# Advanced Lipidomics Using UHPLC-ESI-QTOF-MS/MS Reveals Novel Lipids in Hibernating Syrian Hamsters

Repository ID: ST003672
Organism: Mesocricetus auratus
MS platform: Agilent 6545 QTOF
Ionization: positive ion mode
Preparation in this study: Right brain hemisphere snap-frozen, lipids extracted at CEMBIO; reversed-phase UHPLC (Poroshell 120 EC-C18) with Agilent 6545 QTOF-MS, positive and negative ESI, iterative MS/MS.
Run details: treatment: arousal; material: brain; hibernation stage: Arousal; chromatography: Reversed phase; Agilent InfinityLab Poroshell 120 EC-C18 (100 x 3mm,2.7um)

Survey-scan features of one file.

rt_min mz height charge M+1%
10.99 1000.521 5.1e2 - -
10.99 860.518 5.1e2 - -
10.99 440.357 5.1e2 - -
11.01 814.677 1.5e3 1 55
11.01 938.596 8.2e2 - -
11.01 858.598 7.2e2 - -
11.01 251.185 6.2e2 - -
11.03 796.665 1.2e3 1 62
11.03 501.383 5.5e2 - -
11.03 616.465 5.2e2 - -
11.04 178.127 8.9e2 - -
11.04 807.574 6.3e2 1 73
11.08 870.669 2.0e3 1 56
11.08 357.147 6.8e2 - -
11.08 192.138 6.6e2 - -
11.08 411.316 6.6e2 - -
11.09 828.659 2.5e3 1 51
11.09 904.540 2.2e3 1 48
11.09 1187.351 1.8e3 1 104
11.09 894.668 1.2e3 1 64
11.09 864.527 1.1e3 1 65
11.09 792.587 9.4e2 - -
11.09 652.411 6.3e2 - -
11.09 807.666 5.1e2 - -
11.11 800.617 3.2e3 1 44
11.11 732.552 1.6e3 1 59
11.11 1146.325 1.4e3 1 111
11.11 679.469 1.3e3 - -
11.11 1010.484 1.3e3 1 65
11.11 608.608 1.2e3 1 58
11.11 808.663 1.1e3 - -
11.11 862.632 8.4e2 1 53
11.11 279.093 7.9e2 - -
11.11 792.577 7.5e2 - -
11.11 930.535 7.2e2 - -
11.11 186.994 5.2e2 - -
11.11 866.637 5.1e2 - -
11.13 786.681 2.4e3 1 52
11.13 850.591 7.4e2 - -
11.13 910.602 6.4e2 - -
11.13 484.413 6.3e2 - -
11.13 318.278 6.0e2 - -
11.13 885.671 5.9e2 - -
11.13 563.465 5.3e2 - -
11.14 834.679 3.9e3 1 50
11.14 892.653 1.8e3 1 55
11.14 934.454 8.8e2 - -
11.14 102.092 7.8e2 - -
11.14 907.516 6.3e2 - -
11.14 383.271 5.2e2 - -
11.16 936.617 2.4e3 1 46
11.16 828.511 1.4e3 1 58
11.16 847.674 8.5e2 1 66
11.16 1013.303 8.3e2 1 90
11.16 920.532 7.0e2 - -
11.16 355.368 7.0e2 - -
11.16 240.153 5.7e2 - -
11.18 805.579 2.8e3 1 60
11.18 1053.329 1.4e3 1 79
11.18 279.159 8.3e2 - -
11.18 1012.302 7.3e2 - -
11.18 586.461 5.1e2 - -
11.19 461.286 1.5e3 - -
11.19 824.618 1.4e3 1 63
11.19 566.427 5.4e2 - -
11.21 842.654 1.3e3 1 50
11.21 898.597 7.7e2 - -
11.21 319.283 6.7e2 - -
11.21 361.223 6.1e2 - -
11.21 228.194 6.0e2 - -
11.21 251.185 5.6e2 - -
11.23 876.614 3.8e3 1 50
11.23 817.593 1.0e3 - -
11.23 852.570 9.6e2 - -
11.23 398.233 8.8e2 - -
11.23 807.584 6.7e2 - -
11.23 374.328 6.6e2 - -
11.23 110.084 6.2e2 - -
11.24 816.553 4.6e3 1 43
11.24 770.570 4.5e3 1 55
11.24 852.622 4.2e3 1 54
11.24 838.532 2.0e3 1 58
11.24 610.577 1.6e3 1 59
11.24 792.555 1.5e3 - -
11.24 592.565 1.4e3 1 55
11.24 892.608 1.1e3 - -
11.24 879.590 8.4e2 - -
11.26 618.571 1.1e3 - -
11.26 852.701 8.7e2 - -
11.26 381.339 7.0e2 - -
11.28 896.685 4.4e3 1 60
11.28 841.650 2.7e3 - -
11.28 960.470 1.8e3 1 54
11.28 401.347 1.4e3 - -
11.28 758.569 1.2e3 - -
11.28 443.345 1.1e3 - -
11.28 399.355 1.0e3 - -
11.28 860.620 8.6e2 - -
11.28 515.347 8.3e2 - -
11.28 383.269 7.9e2 - -
11.28 325.228 7.4e2 - -
11.28 465.332 7.4e2 - -
11.28 370.387 7.2e2 - -
11.29 415.274 2.2e3 1 35
11.29 814.512 2.1e3 1 38
11.29 902.629 2.0e3 1 51
11.29 870.518 1.5e3 - -
11.29 705.486 1.5e3 1 50
11.29 636.591 1.4e3 - -
11.29 812.515 1.4e3 1 46
11.29 819.642 1.3e3 - -
11.29 666.638 1.3e3 - -
11.29 842.602 1.2e3 - -
11.29 1500.072 1.1e3 1 114
11.29 952.522 1.0e3 - -
11.29 587.538 8.6e2 - -
11.29 713.566 8.5e2 - -
11.29 936.529 8.2e2 - -
11.29 471.325 7.8e2 - -
11.29 792.614 7.3e2 - -
11.29 389.259 6.8e2 - -
11.29 571.430 6.2e2 - -
11.29 529.424 5.7e2 - -
11.31 437.351 3.5e3 - -
11.31 783.644 3.4e3 1 48
11.31 1456.108 2.8e3 1 91
11.31 343.296 2.1e3 - -
11.31 766.514 1.7e3 1 47
11.31 857.500 1.6e3 1 46
11.31 705.562 1.5e3 - -
11.31 1478.090 1.4e3 1 82
11.31 427.388 9.1e2 - -
11.31 830.482 9.1e2 1 68
11.31 462.291 8.1e2 - -
11.31 824.697 7.9e2 - -
11.31 549.489 7.4e2 - -
11.31 477.311 6.4e2 - -
11.31 499.411 6.4e2 - -
11.33 1480.107 3.5e3 1 86
11.33 855.528 2.1e3 - -
11.33 1524.068 1.9e3 1 85
11.33 1502.087 1.9e3 1 104
11.33 572.452 1.8e3 - -
11.33 431.392 1.5e3 - -
11.33 1546.054 1.2e3 1 111
11.33 1522.054 1.0e3 1 119
11.33 152.107 9.8e2 - -
11.33 327.381 9.1e2 - -
11.33 788.496 8.2e2 - -
11.33 584.525 8.0e2 - -
11.33 787.554 8.0e2 - -
11.33 457.411 7.1e2 - -
11.33 904.521 6.4e2 - -
11.33 133.086 6.2e2 - -
11.33 528.437 6.2e2 - -
11.34 878.525 3.3e3 1 47
11.34 782.571 1.7e3 1 54
11.34 711.662 1.7e3 - -
11.34 790.513 1.4e3 - -
11.34 838.514 1.1e3 - -
11.34 894.518 1.1e3 - -
11.34 976.522 1.0e3 - -
11.34 400.344 9.9e2 - -
11.34 312.363 9.7e2 - -
11.34 984.470 9.5e2 - -
11.34 611.604 8.4e2 - -
11.34 871.521 7.6e2 - -
11.34 367.270 7.6e2 - -
11.34 457.288 6.6e2 - -
11.36 725.676 1.8e3 1 48
11.36 692.666 9.9e2 - -
11.36 686.535 9.5e2 - -
11.36 765.576 8.6e2 - -
11.36 739.691 8.5e2 - -
11.36 606.458 8.1e2 - -
11.36 639.635 7.8e2 - -
11.36 228.194 6.1e2 - -
11.36 825.652 5.7e2 - -
11.38 670.536 2.2e3 1 44
11.38 463.316 1.1e3 - -
11.38 419.275 9.3e2 - -
11.38 881.506 8.2e2 - -
11.38 143.125 7.6e2 - -
11.39 617.514 2.6e3 1 43
11.39 1205.039 2.2e3 1 71
11.39 599.503 2.0e3 - -
11.39 313.274 1.6e3 - -
11.39 767.616 9.4e2 - -
11.39 234.185 9.0e2 - -
11.39 802.687 9.0e2 - -
11.39 744.629 8.6e2 - -
11.39 336.311 8.0e2 - -
11.39 495.478 7.4e2 - -
11.39 865.644 7.1e2 - -
11.39 586.469 6.5e2 - -
11.41 388.394 2.9e3 1 38
11.41 870.669 1.3e3 - -
11.41 818.568 1.1e3 - -
11.41 732.552 8.5e2 - -
11.41 202.217 8.3e2 - -
